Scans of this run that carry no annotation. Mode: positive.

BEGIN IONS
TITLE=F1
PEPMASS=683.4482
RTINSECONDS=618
93.072 2
123.085 2
137.056 2
197.078 2
240.054 3
255.208 2
259.099 2
260.133 2
289.044 2
300.078 2
336.123 2
338.096 2
349.076 2
349.196 20
350.211 4
351.148 2
405.225 10
406.232 3
417.225 2
418.065 2
446.223 2
473.213 3
569.300 6
569.800 4
575.265 5
581.267 2
594.318 2
604.198 2
614.262 3
635.240 2
635.292 7
636.280 3
637.278 3
681.356 4
681.430 7
683.452 100
END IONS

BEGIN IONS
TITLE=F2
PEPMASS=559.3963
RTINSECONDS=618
95.085 3
107.088 3
110.034 3
119.087 3
121.059 3
131.079 3
139.885 3
144.991 3
151.077 3
151.139 3
176.854 3
209.075 3
225.148 4
241.084 3
249.167 3
252.070 3
259.188 3
260.197 6
295.149 3
297.142 3
301.051 3
311.130 3
330.177 3
331.067 3
332.286 3
333.249 3
336.260 3
346.755 3
357.237 4
359.194 3
361.112 3
401.251 3
423.678 3
441.207 3
521.377 3
559.394 100
END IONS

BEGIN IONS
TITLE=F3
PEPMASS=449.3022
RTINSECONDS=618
97.066 10
98.984 33
107.049 8
121.105 11
123.038 13
123.112 11
125.135 11
127.014 8
127.075 12
136.084 8
155.010 23
177.054 11
179.070 9
182.995 8
183.043 100
185.136 6
189.002 8
197.042 6
217.116 9
223.030 9
240.150 7
245.186 7
247.092 13
271.969 8
273.104 8
295.190 9
316.206 9
322.175 8
324.182 8
347.206 14
357.788 7
365.121 8
381.313 11
387.701 8
411.101 7
447.306 7
END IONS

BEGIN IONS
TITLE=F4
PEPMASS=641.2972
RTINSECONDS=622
234.121 4
354.198 3
381.207 4
395.174 4
407.189 4
409.197 4
411.219 4
423.215 5
424.223 3
425.196 5
438.206 6
439.208 5
440.222 7
453.224 5
482.223 4
483.212 4
484.271 4
496.251 5
497.221 6
497.250 3
511.264 6
512.270 7
532.251 3
539.262 8
540.268 4
555.293 8
556.296 4
578.277 4
597.310 10
598.286 12
599.284 53
600.295 17
601.293 5
638.302 19
639.306 5
641.298 100
END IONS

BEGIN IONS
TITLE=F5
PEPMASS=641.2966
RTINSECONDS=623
89.059 3
177.117 3
273.188 2
366.176 2
381.204 2
409.203 2
411.106 2
411.220 5
422.207 2
425.204 3
437.196 3
438.203 2
439.214 2
440.218 3
449.194 2
453.210 2
483.241 3
483.271 3
497.258 2
511.265 5
512.276 5
539.261 2
540.276 3
555.291 3
556.299 2
565.282 2
597.302 9
598.280 8
599.288 33
600.290 14
637.295 2
638.306 11
639.318 6
639.424 3
639.513 2
641.297 100
END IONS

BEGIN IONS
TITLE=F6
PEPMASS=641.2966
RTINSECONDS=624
89.059 20
113.093 16
165.126 22
169.077 21
177.113 15
202.245 19
221.140 20
307.151 15
313.323 16
353.184 22
358.347 16
364.188 18
365.131 16
381.199 16
396.184 16
411.107 16
430.176 21
441.232 18
483.261 15
497.222 19
507.425 15
513.266 23
524.221 17
556.293 16
591.268 15
596.260 18
597.325 24
598.278 41
599.294 21
600.286 30
637.133 15
638.303 60
639.301 24
639.318 30
639.469 16
641.298 100
END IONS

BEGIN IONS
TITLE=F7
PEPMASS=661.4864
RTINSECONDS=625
82.944 3
95.047 3
97.028 4
107.046 3
113.098 3
117.068 3
153.051 3
210.081 3
216.918 3
229.080 3
231.000 3
251.057 3
262.253 9
277.133 3
283.968 4
322.887 3
323.160 4
334.125 4
335.143 3
373.184 3
374.185 3
383.149 3
398.850 3
417.169 3
420.225 4
423.170 3
431.313 6
488.214 3
497.332 3
507.295 3
516.496 4
636.987 4
658.248 3
659.302 3
659.450 5
661.486 100
END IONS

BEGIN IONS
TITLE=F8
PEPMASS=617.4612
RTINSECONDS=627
81.070 4
84.054 4
119.080 8
122.066 4
131.085 5
137.063 7
147.049 4
155.106 5
173.040 5
179.141 5
181.082 4
189.164 4
195.098 4
213.134 4
247.168 4
271.172 5
290.912 4
303.127 5
305.212 4
330.929 5
337.285 7
349.165 5
353.242 4
361.318 4
447.359 4
448.222 4
476.209 5
481.250 4
503.386 4
549.284 5
555.291 4
562.271 5
603.470 4
615.363 4
615.450 5
617.460 100
END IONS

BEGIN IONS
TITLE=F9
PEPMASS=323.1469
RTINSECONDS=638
123.085 9
141.068 8
149.946 9
150.064 16
151.072 10
157.103 8
159.104 10
171.034 8
183.084 18
199.081 11
201.061 14
202.863 9
205.083 8
209.122 12
211.007 11
224.096 8
228.081 10
235.129 10
239.069 15
241.045 21
255.067 23
263.118 10
265.176 9
267.117 11
269.118 13
279.178 12
279.692 9
281.081 35
282.084 15
297.112 47
299.134 14
300.206 10
306.092 9
312.166 8
321.144 13
323.146 100
END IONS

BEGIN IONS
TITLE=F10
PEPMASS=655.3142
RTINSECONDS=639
353.175 4
368.194 4
381.209 4
397.239 25
411.219 11
423.218 8
424.222 5
438.209 4
440.221 7
441.344 4
447.216 3
467.204 4
469.228 3
482.235 7
483.276 13
484.213 4
484.245 7
495.261 3
497.254 5
511.270 10
512.277 4
513.277 6
538.298 4
539.260 4
569.310 14
577.263 7
578.275 5
585.275 4
611.313 5
612.297 15
613.304 60
614.306 14
651.309 7
652.310 14
653.295 9
655.313 100
END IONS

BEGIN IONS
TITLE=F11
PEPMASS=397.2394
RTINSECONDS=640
123.043 28
133.104 15
137.066 11
142.123 13
143.003 17
155.084 20
171.006 11
175.129 12
180.076 15
184.980 17
187.061 17
189.974 10
211.094 14
213.057 12
251.245 15
254.094 12
256.160 10
257.019 10
265.104 10
265.149 12
267.122 25
284.106 15
286.011 13
307.151 10
325.988 18
334.811 12
348.699 20
354.204 12
363.208 13
371.198 11
372.220 43
374.063 12
395.112 23
395.162 27
395.221 11
397.241 100
END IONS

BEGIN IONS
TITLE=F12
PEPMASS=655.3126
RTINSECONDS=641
405.212 9
407.217 7
408.228 6
420.231 11
421.238 14
422.241 11
436.180 5
451.216 8
452.215 8
465.227 23
466.232 10
503.245 18
504.247 14
521.281 6
522.261 6
537.258 6
549.285 22
550.291 12
551.252 6
565.280 7
566.284 19
575.253 8
576.272 8
578.284 8
579.293 6
580.291 8
593.277 9
594.279 11
607.291 8
613.303 22
614.305 9
635.288 22
636.288 15
652.314 19
653.297 100
655.311 27
END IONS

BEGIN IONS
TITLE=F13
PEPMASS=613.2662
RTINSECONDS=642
125.100 3
252.158 3
353.183 4
354.185 8
368.197 5
369.207 6
370.215 4
377.176 3
380.186 6
382.202 3
395.193 4
397.205 5
425.198 9
426.199 4
427.205 4
437.206 4
440.229 4
451.210 10
452.212 3
455.235 6
462.210 7
470.270 4
479.215 4
497.257 3
498.261 6
511.232 4
525.249 5
526.257 42
527.258 10
535.228 3
553.247 24
554.250 6
555.267 4
596.247 4
611.478 4
613.265 100
END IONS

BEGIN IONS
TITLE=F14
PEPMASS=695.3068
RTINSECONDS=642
118.962 7
318.256 7
384.097 7
405.223 8
439.253 8
441.377 9
442.374 8
449.193 7
452.214 7
462.205 6
465.370 17
473.203 9
479.208 9
501.193 9
507.242 29
517.214 8
523.240 9
548.235 7
552.227 7
562.229 6
575.263 11
589.233 7
593.272 12
606.254 8
607.296 22
608.293 15
609.319 10
610.285 9
635.269 8
635.305 10
636.285 10
649.269 7
651.285 9
691.531 18
692.521 11
695.306 100
END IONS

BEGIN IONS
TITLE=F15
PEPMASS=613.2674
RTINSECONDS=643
148.070 7
161.131 7
191.106 8
210.083 8
291.185 9
322.148 8
325.159 8
369.210 13
395.229 8
397.200 14
404.177 8
407.201 7
423.188 8
425.199 29
448.756 9
451.236 8
454.188 7
455.245 7
461.195 9
463.204 7
498.267 14
507.275 7
509.270 7
511.242 13
512.245 8
525.246 14
525.904 8
526.262 32
527.255 11
528.276 7
553.249 27
554.262 18
611.388 8
611.424 8
611.470 21
613.270 100
END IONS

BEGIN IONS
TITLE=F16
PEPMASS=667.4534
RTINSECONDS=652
81.072 3
96.050 1
107.081 2
123.034 1
125.063 1
150.148 1
191.108 2
197.918 1
223.090 1
229.078 3
296.203 2
316.194 2
324.304 1
333.205 36
334.219 4
335.207 2
335.263 2
345.241 2
377.178 2
389.232 5
390.257 2
409.222 1
409.269 2
411.108 2
420.003 2
441.217 2
448.226 2
582.385 2
623.322 1
623.418 2
664.317 3
664.423 2
665.304 2
665.439 1
665.504 9
667.457 100
END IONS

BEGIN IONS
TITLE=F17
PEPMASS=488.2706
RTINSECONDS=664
85.027 15
93.071 14
97.031 14
97.965 18
102.864 14
119.090 17
125.023 12
139.112 14
155.110 14
175.085 16
183.179 15
222.042 14
228.067 20
234.215 16
235.125 16
251.168 16
259.101 39
265.083 29
271.048 14
313.249 13
317.183 31
335.191 76
349.156 23
349.657 21
350.161 20
355.133 13
358.114 14
358.172 17
360.163 15
407.762 13
456.374 15
470.329 14
485.266 28
485.363 85
486.361 39
488.272 100
END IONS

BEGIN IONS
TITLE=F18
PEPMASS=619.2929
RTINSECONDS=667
97.101 5
172.959 3
224.100 3
243.230 3
314.263 3
328.114 3
333.238 3
416.191 5
418.226 4
430.211 4
431.224 9
444.236 3
445.239 5
447.229 4
459.220 8
459.249 7
460.219 4
461.232 6
472.225 3
473.226 4
474.236 6
485.230 4
487.247 22
488.257 8
513.230 3
559.266 6
560.273 8
561.280 8
580.340 4
591.267 5
615.489 5
616.490 10
617.383 5
617.438 3
617.494 26
619.294 100
END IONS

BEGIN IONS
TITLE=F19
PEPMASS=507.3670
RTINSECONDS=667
94.072 9
107.084 8
121.102 10
122.974 8
123.115 8
181.047 11
181.088 10
195.101 10
202.169 10
202.960 10
210.117 8
213.007 8
227.080 8
229.088 22
237.183 8
251.074 30
252.102 9
257.245 8
265.085 10
265.125 8
281.077 53
283.120 11
319.263 8
333.315 8
355.164 11
362.176 9
379.182 9
387.322 9
389.281 10
414.219 8
431.386 9
486.367 13
505.282 13
505.346 8
505.392 19
507.366 100
END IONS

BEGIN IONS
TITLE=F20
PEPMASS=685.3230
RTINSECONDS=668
211.120 13
366.196 11
390.170 11
396.208 19
419.186 11
422.203 11
423.219 45
429.242 12
437.227 12
451.219 32
462.208 17
479.237 12
482.271 14
483.277 14
509.254 15
510.263 11
512.233 15
521.305 14
524.269 18
525.279 37
526.285 17
535.267 12
551.273 29
552.270 47
553.280 15
566.243 12
567.288 11
609.298 12
612.297 22
613.303 22
639.286 100
640.276 53
641.329 58
642.336 23
643.337 12
685.315 70
END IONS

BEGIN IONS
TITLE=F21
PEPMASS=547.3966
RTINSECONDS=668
95.084 2
108.087 2
111.041 2
120.045 2
127.056 3
154.088 2
201.157 2
212.053 2
213.134 2
229.092 2
244.048 2
247.938 2
251.132 2
267.160 3
315.198 2
323.148 3
327.149 2
345.148 2
368.197 2
421.328 46
421.516 2
422.330 13
423.235 2
423.345 4
454.221 2
459.380 2
479.892 3
507.023 2
529.423 2
531.465 2
544.463 2
545.282 2
545.367 3
545.439 3
545.480 3
547.397 100
END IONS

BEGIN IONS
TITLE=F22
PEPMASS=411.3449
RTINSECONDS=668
81.070 6
99.078 4
127.077 4
155.068 5
163.069 5
167.115 5
171.034 7
171.082 5
177.048 5
188.162 5
190.927 4
199.028 4
201.017 5
219.112 4
230.934 4
232.102 6
253.196 4
265.099 5
267.146 4
277.136 4
279.168 4
287.079 5
295.136 4
297.113 5
322.266 4
323.823 5
338.169 5
351.265 4
356.316 4
358.106 5
386.867 5
409.139 4
409.187 5
409.220 9
409.384 5
411.347 100
END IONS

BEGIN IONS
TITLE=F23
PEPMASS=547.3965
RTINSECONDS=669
99.081 1
101.076 2
121.063 1
135.112 1
165.096 2
175.075 2
191.103 1
198.140 2
202.879 2
207.090 2
219.134 2
223.090 2
261.132 2
279.121 1
305.105 1
342.955 2
346.226 2
354.252 2
357.273 2
380.024 2
399.176 1
403.323 5
404.327 1
407.085 2
408.247 2
421.330 35
422.330 17
433.210 2
458.207 2
472.449 1
489.405 1
505.056 2
529.387 2
531.289 2
545.422 3
547.399 100
END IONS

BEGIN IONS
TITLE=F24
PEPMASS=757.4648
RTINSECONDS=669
95.084 3
111.045 4
120.965 6
125.060 4
133.101 4
137.060 39
138.061 7
147.116 6
149.094 5
151.148 4
159.112 4
165.094 3
183.045 4
203.181 7
213.165 4
231.173 22
249.184 13
277.181 48
278.183 11
295.189 5
337.271 11
346.142 3
382.199 4
442.260 3
457.240 3
483.342 4
597.528 3
613.448 100
614.449 34
615.469 9
631.466 11
632.455 6
633.471 4
753.538 3
754.535 6
755.530 5
END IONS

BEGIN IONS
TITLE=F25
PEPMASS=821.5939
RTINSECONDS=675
123.043 1
123.080 1
133.068 2
163.119 1
167.087 1
178.051 1
219.062 1
240.983 1
282.205 1
291.158 1
300.277 1
327.164 1
339.143 1
354.796 1
415.348 1
475.739 1
481.253 1
483.344 14
485.358 33
486.360 6
487.372 1
517.374 2
518.355 2
519.369 1
557.352 1
559.812 1
577.484 1
592.083 2
619.205 1
644.314 1
786.925 1
817.538 2
817.604 2
817.657 2
819.576 1
821.594 100
END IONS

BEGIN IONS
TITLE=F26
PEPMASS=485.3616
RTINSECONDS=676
95.091 2
125.096 2
145.052 5
151.147 2
163.060 3
174.009 3
221.120 2
235.955 2
243.099 2
249.118 2
256.983 2
396.265 4
429.346 2
439.359 3
482.700 2
483.257 3
483.347 100
485.361 93
END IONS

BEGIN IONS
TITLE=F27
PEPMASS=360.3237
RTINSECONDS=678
83.089 7
135.967 7
139.047 15
150.969 8
154.965 5
162.138 10
164.113 14
184.886 7
189.087 5
189.972 7
197.079 17
204.096 6
209.085 9
211.082 10
213.110 7
218.988 9
226.036 7
260.180 10
275.129 10
298.084 19
298.804 5
318.850 6
342.253 5
344.088 8
358.146 5
360.328 100
END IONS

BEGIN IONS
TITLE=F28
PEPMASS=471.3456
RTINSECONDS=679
82.074 3
135.119 3
147.119 4
165.082 5
174.045 4
195.023 4
207.098 6
213.151 4
215.090 4
226.050 3
239.086 3
249.068 15
289.133 3
305.129 21
306.134 5
318.920 3
324.148 4
341.131 3
352.054 3
361.191 34
361.802 3
362.200 5
363.187 4
390.352 3
407.269 3
413.218 4
417.257 21
418.215 6
418.259 12
419.295 3
429.394 4
430.258 3
434.342 4
468.891 3
469.234 5
471.341 100
END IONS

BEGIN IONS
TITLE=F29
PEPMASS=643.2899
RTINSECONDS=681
81.070 2
95.087 3
96.087 1
109.100 3
123.116 1
151.111 1
163.160 1
181.082 1
183.046 2
183.211 1
189.120 2
193.087 1
225.043 1
244.840 1
255.126 1
257.174 1
260.135 1
319.231 1
336.273 1
336.988 1
337.272 1
349.194 1
465.893 1
466.227 1
469.207 2
519.403 29
520.407 7
522.301 1
539.239 2
549.227 2
564.446 1
612.207 1
639.434 1
641.325 3
641.551 1
643.292 100
END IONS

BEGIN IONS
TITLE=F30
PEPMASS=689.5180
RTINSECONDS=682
99.050 2
136.053 2
170.981 4
178.119 2
179.105 2
186.128 2
221.105 2
227.066 2
247.051 2
251.124 2
267.160 2
271.219 2
277.190 2
279.103 2
301.221 2
311.149 2
322.131 2
352.165 2
353.949 2
387.164 4
388.993 2
407.182 2
417.220 2
429.339 3
430.094 2
448.207 2
471.250 2
498.141 2
524.796 2
617.316 2
627.412 2
644.338 2
645.274 3
665.315 2
687.496 3
689.515 100
END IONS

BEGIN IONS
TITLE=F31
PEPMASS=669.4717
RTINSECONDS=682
121.106 3
126.134 4
133.088 4
148.997 7
152.105 3
201.161 5
219.027 3
267.205 3
333.205 13
333.242 5
335.208 4
335.260 5
345.244 7
346.241 4
384.132 4
388.163 4
389.223 9
390.240 4
391.213 3
393.196 5
411.112 6
437.302 4
440.255 4
452.850 3
473.157 3
541.385 10
542.390 12
559.386 4
561.277 4
566.412 3
567.273 4
583.409 4
666.172 3
666.264 4
667.396 54
669.470 100
END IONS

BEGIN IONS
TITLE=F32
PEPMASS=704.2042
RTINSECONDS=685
96.089 1
121.104 1
146.107 1
163.147 1
171.127 1
181.084 1
193.085 1
207.030 1
227.056 1
293.135 1
305.266 1
318.246 1
339.289 1
409.190 1
411.126 1
474.383 1
489.221 1
522.493 1
553.508 1
571.514 1
574.496 4
575.498 3
576.508 1
577.268 1
577.522 2
578.244 1
600.158 1
617.303 1
629.747 1
647.459 1
684.504 1
691.356 1
701.534 1
702.443 1
702.531 1
704.205 100
END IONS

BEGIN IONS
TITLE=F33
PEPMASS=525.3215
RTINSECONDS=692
113.061 3
116.842 2
121.101 2
123.083 5
126.138 2
127.031 2
138.053 3
164.079 2
167.073 2
193.087 3
197.087 2
198.103 2
205.120 2
207.099 2
281.085 2
295.152 2
308.126 4
321.187 2
326.169 2
327.290 2
367.257 2
375.259 3
417.362 3
452.203 2
464.388 2
482.358 2
485.350 5
486.363 4
522.229 2
522.276 3
522.394 2
523.200 3
523.285 8
523.378 4
523.597 3
525.324 100
END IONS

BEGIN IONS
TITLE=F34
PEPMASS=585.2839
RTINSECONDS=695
93.041 6
105.068 4
110.105 5
119.085 4
137.056 7
137.096 6
137.133 5
159.117 6
168.101 6
170.092 4
173.130 6
181.083 5
183.027 6
190.981 4
199.029 5
243.071 6
246.117 6
249.119 6
265.088 6
267.124 7
311.148 6
321.201 6
323.148 5
325.079 5
327.159 5
331.183 4
345.235 8
411.261 6
459.376 5
477.332 4
581.411 6
582.544 5
582.886 5
583.374 7
583.468 12
585.281 100
END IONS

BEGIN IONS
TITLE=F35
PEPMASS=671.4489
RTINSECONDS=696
107.045 5
111.114 4
157.097 5
159.047 4
177.054 4
189.091 4
225.082 4
261.187 4
320.294 5
335.182 33
336.185 6
345.234 4
348.150 4
383.115 4
391.214 8
393.265 6
399.789 4
411.104 4
457.332 4
461.211 5
481.222 4
512.111 5
522.267 4
525.291 4
569.271 6
587.421 4
598.323 4
615.298 4
615.462 4
624.374 6
653.468 6
668.397 13
668.457 7
669.339 7
669.462 7
671.453 100
END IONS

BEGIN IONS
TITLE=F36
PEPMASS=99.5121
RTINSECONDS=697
78.998 17
88.005 47
97.009 100
98.004 13
END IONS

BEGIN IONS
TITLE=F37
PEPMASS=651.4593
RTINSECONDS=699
93.069 8
123.116 9
125.056 8
163.070 7
164.152 8
171.015 7
173.082 9
184.888 13
191.137 7
222.116 7
239.124 7
239.188 9
257.190 8
268.816 7
291.151 7
293.226 13
309.203 8
315.186 7
321.248 7
323.152 11
357.219 8
408.202 11
458.727 7
489.376 7
495.058 12
566.283 7
591.446 7
620.304 10
633.798 10
634.382 8
648.464 8
648.901 9
649.341 26
649.434 16
649.481 16
651.465 100
END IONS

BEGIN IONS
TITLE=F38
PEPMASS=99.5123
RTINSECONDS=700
78.999 4
84.994 13
88.005 32
97.010 100
END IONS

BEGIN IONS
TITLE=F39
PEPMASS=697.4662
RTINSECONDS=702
81.069 7
99.083 7
109.100 13
148.998 8
155.074 6
165.049 8
167.071 7
177.124 7
196.070 7
207.178 8
209.131 6
226.222 9
239.234 10
261.224 7
262.254 13
281.107 9
305.260 13
307.146 9
313.270 15
336.263 13
363.215 10
364.216 12
419.240 12
423.252 6
458.361 6
469.361 6
513.012 6
573.487 100
574.492 52
575.495 17
621.364 7
680.537 7
693.541 6
695.348 7
695.515 11
697.461 95
END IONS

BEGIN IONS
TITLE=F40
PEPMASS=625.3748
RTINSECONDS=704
121.099 2
137.062 2
161.098 2
183.041 4
197.077 2
311.299 2
313.274 2
349.238 3
389.173 3
389.382 2
391.195 2
406.217 2
420.230 3
421.246 2
423.255 2
433.198 2
434.240 2
435.235 3
449.232 3
450.245 2
451.211 2
461.228 2
497.419 8
498.419 2
503.248 2
549.279 5
550.296 3
562.286 2
577.278 8
578.282 3
595.324 2
622.031 3
622.308 12
623.325 32
623.439 3
625.377 100
END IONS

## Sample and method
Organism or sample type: Citrus sinensis
Instrument: maXis 4G
Preparation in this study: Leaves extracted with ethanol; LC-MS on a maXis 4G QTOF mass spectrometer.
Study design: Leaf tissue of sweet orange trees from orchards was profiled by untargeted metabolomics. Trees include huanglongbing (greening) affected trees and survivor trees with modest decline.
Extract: ethanol
Method: maXis 4G LC-MS
Material: leaf
Dataset: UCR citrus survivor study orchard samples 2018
